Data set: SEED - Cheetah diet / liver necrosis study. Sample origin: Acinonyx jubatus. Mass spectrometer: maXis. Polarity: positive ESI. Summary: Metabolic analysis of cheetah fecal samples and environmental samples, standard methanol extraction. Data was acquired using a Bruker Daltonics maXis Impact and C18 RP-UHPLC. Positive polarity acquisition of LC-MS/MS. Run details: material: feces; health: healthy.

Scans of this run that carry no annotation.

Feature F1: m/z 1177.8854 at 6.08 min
{"ms2": [[339.269,0.06],[357.280,1.00],[358.283,0.26],[359.286,0.03],[373.275,0.02],[375.290,0.18],[376.293,0.05],[767.582,0.03],[785.593,0.13],[786.596,0.07]]}

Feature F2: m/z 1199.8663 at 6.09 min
{"ms2": [[413.267,0.62],[414.271,0.18],[415.282,1.00],[416.286,0.26],[417.289,0.04],[433.293,0.13],[434.296,0.03],[807.575,0.16],[808.578,0.08],[809.580,0.02]]}

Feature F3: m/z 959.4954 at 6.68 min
{"ms2": [[959.497,1.00]]}

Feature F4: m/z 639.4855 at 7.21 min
{"ms2": [[321.212,0.22],[322.212,0.05],[339.222,0.93],[340.224,0.16],[357.232,1.00],[358.235,0.24],[359.237,0.03],[375.241,0.48],[376.247,0.13],[639.488,0.31]]}

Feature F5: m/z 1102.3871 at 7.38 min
{"ms2": [[481.366,0.33],[482.375,0.14],[483.367,0.03],[644.009,1.00],[645.016,0.13]]}

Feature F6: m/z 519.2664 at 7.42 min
{"ms2": [[433.155,0.03],[481.366,0.03],[517.309,0.02],[517.374,0.16],[519.264,1.00]]}

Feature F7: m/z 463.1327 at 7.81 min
{"ms2": [[207.034,0.35],[223.066,0.80],[224.064,0.15],[225.042,1.00],[226.041,0.16],[281.051,0.35],[283.031,0.11],[285.009,0.26],[299.063,0.95],[300.062,0.28]]}

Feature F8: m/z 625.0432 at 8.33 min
{"ms2": [[393.972,0.02],[455.989,0.02],[475.994,0.02],[477.990,0.04],[540.006,0.11],[558.017,0.03],[622.029,1.00],[623.031,0.17]]}

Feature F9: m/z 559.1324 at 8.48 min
{"ms2": [[223.066,0.03],[225.065,0.05],[226.043,0.04],[283.052,0.03],[287.009,0.05],[355.071,0.03],[356.068,0.05],[357.066,0.10],[358.070,0.03],[559.133,1.00]]}

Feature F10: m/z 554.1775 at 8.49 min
{"ms2": [[223.063,0.89],[225.045,0.57],[281.049,0.25],[285.012,0.37],[299.064,0.55],[311.293,0.28],[355.069,1.00],[356.070,0.44],[357.068,0.26],[551.635,0.67]]}

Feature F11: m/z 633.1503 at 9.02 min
{"ms2": [[223.064,0.05],[225.056,0.04],[285.010,0.03],[287.008,0.03],[301.056,0.03],[355.073,0.07],[356.072,0.05],[357.069,0.10],[358.067,0.03],[633.149,1.00]]}

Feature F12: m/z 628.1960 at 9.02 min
{"ms2": [[223.064,0.44],[225.045,0.25],[267.000,0.17],[281.052,0.20],[285.011,0.29],[299.063,0.35],[355.070,1.00],[356.070,0.31],[357.069,0.20],[371.101,0.21]]}

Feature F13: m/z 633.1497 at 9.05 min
{"ms2": [[225.055,0.05],[285.007,0.05],[299.069,0.03],[301.060,0.03],[355.070,0.05],[356.076,0.03],[357.067,0.13],[358.068,0.04],[361.027,0.03],[633.149,1.00]]}

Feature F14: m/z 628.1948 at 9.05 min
{"ms2": [[223.064,0.33],[281.052,0.19],[285.012,0.42],[299.062,0.36],[341.019,0.13],[355.069,1.00],[356.072,0.30],[357.066,0.18],[359.030,0.13],[371.100,0.15]]}

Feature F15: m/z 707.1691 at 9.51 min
{"ms2": [[223.062,0.05],[285.014,0.03],[299.064,0.04],[301.062,0.04],[355.071,0.10],[356.071,0.05],[357.068,0.12],[359.032,0.03],[361.023,0.04],[707.168,1.00]]}

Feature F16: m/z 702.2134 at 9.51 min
{"ms2": [[223.063,0.44],[281.051,0.16],[285.012,0.21],[299.063,0.34],[341.018,0.19],[355.069,1.00],[356.071,0.35],[357.070,0.21],[359.030,0.30],[371.100,0.21]]}

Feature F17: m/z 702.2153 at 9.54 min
{"ms2": [[223.064,0.39],[281.050,0.25],[285.013,0.25],[299.062,0.46],[355.070,1.00],[356.069,0.29],[357.069,0.21],[359.028,0.40],[371.102,0.37],[429.090,0.32]]}

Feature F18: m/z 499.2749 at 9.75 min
{"ms2": [[162.907,0.05],[184.891,0.07],[284.813,0.09],[497.275,0.05],[497.394,0.06],[499.273,1.00]]}

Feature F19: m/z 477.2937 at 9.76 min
{"ms2": [[147.116,0.08],[253.043,1.00],[254.046,0.13],[271.052,0.06],[309.062,0.05],[309.106,0.67],[310.112,0.16],[327.113,0.09],[365.168,0.32],[366.168,0.11]]}

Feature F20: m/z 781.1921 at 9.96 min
{"ms2": [[223.065,0.06],[285.012,0.06],[299.063,0.08],[355.071,0.16],[356.073,0.14],[357.069,0.15],[359.030,0.06],[373.098,0.08],[431.089,0.06],[781.188,1.00]]}

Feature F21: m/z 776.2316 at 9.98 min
{"ms2": [[223.064,0.36],[281.052,0.22],[285.011,0.21],[299.062,0.41],[355.070,1.00],[356.072,0.39],[357.069,0.25],[359.030,0.29],[371.101,0.36],[429.088,0.26]]}

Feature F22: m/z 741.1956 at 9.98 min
{"ms2": [[149.045,0.37],[221.085,0.24],[239.095,0.29],[281.051,0.61],[299.062,1.00],[300.063,0.27],[341.017,0.38],[355.070,0.26],[359.029,0.56],[415.037,0.35]]}

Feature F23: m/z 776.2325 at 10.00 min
{"ms2": [[223.063,0.25],[285.010,0.17],[299.062,0.34],[341.019,0.15],[355.070,1.00],[356.071,0.28],[357.068,0.20],[359.029,0.33],[371.102,0.25],[429.087,0.22]]}

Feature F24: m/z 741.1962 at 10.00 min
{"ms2": [[149.045,0.19],[167.056,0.20],[221.085,0.22],[225.044,0.26],[281.052,0.35],[299.062,1.00],[300.061,0.25],[341.021,0.23],[359.030,0.43],[415.038,0.32]]}

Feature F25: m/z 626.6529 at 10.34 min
{"ms2": [[393.976,0.06],[477.994,0.05],[478.994,0.04],[541.009,0.17],[542.011,0.08],[560.029,0.04],[622.030,0.08],[623.030,1.00],[624.035,0.87],[625.039,0.08]]}

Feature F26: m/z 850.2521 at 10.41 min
{"ms2": [[223.065,0.20],[281.052,0.13],[299.061,0.27],[355.070,1.00],[356.072,0.30],[357.069,0.21],[359.028,0.21],[371.102,0.44],[429.089,0.20],[445.119,0.13]]}

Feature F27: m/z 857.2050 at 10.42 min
{"ms2": [[223.065,0.04],[299.065,0.04],[301.061,0.06],[355.071,0.08],[356.071,0.08],[357.067,0.14],[358.066,0.08],[361.027,0.05],[855.206,1.00],[857.206,0.68]]}

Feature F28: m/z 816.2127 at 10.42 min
{"ms2": [[149.044,0.17],[221.083,0.16],[239.095,0.28],[281.052,0.23],[285.012,0.26],[299.063,0.43],[355.070,1.00],[356.070,0.24],[357.067,0.21],[359.028,0.20]]}

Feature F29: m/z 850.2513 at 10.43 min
{"ms2": [[223.063,0.21],[281.052,0.16],[285.011,0.15],[299.062,0.31],[355.070,1.00],[356.071,0.31],[357.068,0.17],[359.029,0.24],[371.103,0.32],[429.090,0.21]]}

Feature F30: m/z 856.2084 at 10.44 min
{"ms2": [[300.064,0.12],[301.060,0.13],[355.070,0.34],[356.072,0.29],[357.068,0.39],[358.068,0.16],[361.027,0.11],[372.101,0.13],[373.098,0.16],[856.206,1.00]]}

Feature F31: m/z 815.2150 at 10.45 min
{"ms2": [[149.047,0.29],[221.085,0.22],[225.042,0.27],[239.095,0.34],[281.050,0.31],[299.061,0.46],[355.071,1.00],[356.073,0.34],[357.067,0.25],[359.032,0.31]]}

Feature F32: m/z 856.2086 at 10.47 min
{"ms2": [[73.047,0.19],[301.058,0.15],[342.016,0.14],[355.070,0.40],[356.071,0.36],[357.069,0.39],[358.069,0.29],[361.029,0.24],[373.099,0.15],[856.205,1.00]]}

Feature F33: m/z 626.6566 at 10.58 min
{"ms2": [[415.973,0.04],[416.976,0.04],[478.994,0.06],[513.250,0.04],[541.006,0.12],[542.013,0.06],[559.018,0.06],[623.032,1.00],[624.035,0.68],[625.040,0.10]]}

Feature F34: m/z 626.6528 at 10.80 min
{"ms2": [[456.992,0.07],[477.001,0.05],[478.996,0.05],[540.011,0.06],[541.006,0.15],[542.013,0.08],[559.022,0.06],[623.030,1.00],[624.035,0.76],[625.036,0.08]]}

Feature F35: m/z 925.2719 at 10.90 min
{"ms2": [[223.065,0.21],[299.063,0.19],[355.071,1.00],[356.070,0.38],[357.067,0.22],[359.031,0.34],[371.101,0.46],[372.103,0.18],[429.089,0.34],[445.123,0.17]]}

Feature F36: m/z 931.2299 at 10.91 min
{"ms2": [[355.069,0.39],[356.069,0.36],[357.071,0.32],[358.069,0.17],[371.104,0.15],[372.104,0.17],[373.098,0.18],[431.089,0.14],[929.226,1.00],[931.227,0.72]]}

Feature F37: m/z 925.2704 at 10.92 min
{"ms2": [[223.062,0.18],[299.063,0.26],[341.018,0.18],[355.070,1.00],[356.071,0.37],[357.070,0.18],[359.029,0.29],[371.101,0.35],[372.103,0.15],[429.090,0.28]]}

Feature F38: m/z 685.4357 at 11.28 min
{"ms2": [[190.903,0.01],[685.435,1.00]]}

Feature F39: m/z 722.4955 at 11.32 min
{"ms2": [[495.266,0.05],[496.273,0.03],[551.325,0.11],[552.334,0.04],[607.388,0.07],[608.393,0.04],[663.456,0.04],[664.460,0.03],[685.436,1.00],[686.437,0.28]]}

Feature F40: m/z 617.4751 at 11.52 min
{"ms2": [[393.971,0.09],[413.977,0.05],[455.983,0.12],[477.990,0.12],[540.008,0.39],[558.016,0.12],[559.518,1.00],[560.521,0.43],[561.526,0.08],[615.580,0.08]]}

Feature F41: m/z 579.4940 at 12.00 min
{"ms2": [[90.976,0.05],[158.962,0.04],[216.923,0.06],[576.419,0.04],[577.383,0.07],[579.497,1.00]]}
